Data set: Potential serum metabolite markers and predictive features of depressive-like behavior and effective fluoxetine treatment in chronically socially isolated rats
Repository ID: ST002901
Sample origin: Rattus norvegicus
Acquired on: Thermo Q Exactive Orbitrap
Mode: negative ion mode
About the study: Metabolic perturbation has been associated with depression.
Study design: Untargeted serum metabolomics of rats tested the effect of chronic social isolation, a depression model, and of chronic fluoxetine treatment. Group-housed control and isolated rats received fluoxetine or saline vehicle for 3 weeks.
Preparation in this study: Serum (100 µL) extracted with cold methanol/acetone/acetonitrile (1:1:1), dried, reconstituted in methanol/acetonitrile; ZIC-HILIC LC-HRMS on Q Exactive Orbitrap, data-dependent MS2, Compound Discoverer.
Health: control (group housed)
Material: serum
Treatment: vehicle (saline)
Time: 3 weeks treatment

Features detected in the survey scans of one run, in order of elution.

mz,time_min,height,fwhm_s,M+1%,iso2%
472.2032,6.13,1.6e4,20,-,-
191.9947,6.13,1.5e4,123,-,-
430.1386,6.13,1.5e4,17,-,-
73.0365,6.13,1.4e4,13,-,-
230.1401,6.13,1.4e4,33,-,-
382.1720,6.13,1.4e4,40,-,-
170.1195,6.13,1.3e4,17,-,-
173.9633,6.13,1.0e4,33,-,-
82.9464,6.13,1.0e4,40,-,-
386.0341,6.13,9.8e3,20,-,-
124.9727,6.13,9.0e3,30,-,-
246.9918,6.19,4.4e5,13,-,-
92.0351,6.19,3.0e5,27,-,-
75.0089,6.19,1.5e5,44,-,-
450.1731,6.19,3.9e4,13,-,-
389.1614,6.19,1.7e4,27,-,-
79.9561,6.19,1.0e4,23,-,-
221.0671,6.24,3.7e5,20,10,-
286.0026,6.24,2.8e5,13,-,-
157.0264,6.24,1.2e5,20,-,-
268.0495,6.24,1.1e5,17,-,-
294.0652,6.24,6.2e4,13,-,-
288.1088,6.24,6.2e4,13,-,-
305.0334,6.24,6.1e4,13,-,-
242.0131,6.24,4.9e4,13,-,-
284.0622,6.24,4.9e4,20,-,-
98.0257,6.24,1.3e4,27,-,-
250.0641,6.29,4.8e5,17,14,33
153.0204,6.29,9.8e4,13,-,-
109.0308,6.29,7.8e4,17,-,-
247.0029,6.29,6.3e4,13,-,-
642.2613,6.29,4.9e4,13,-,-
173.0827,6.29,4.4e4,17,-,-
89.0347,6.29,3.9e4,23,-,-
89.0166,6.29,3.8e4,17,-,-
379.1611,6.29,3.7e4,17,-,-
764.5241,6.29,1.4e4,17,-,-
189.9978,6.29,1.4e4,97,-,-
187.0427,6.35,1.9e5,30,-,-
346.1078,6.35,1.5e5,10,-,-
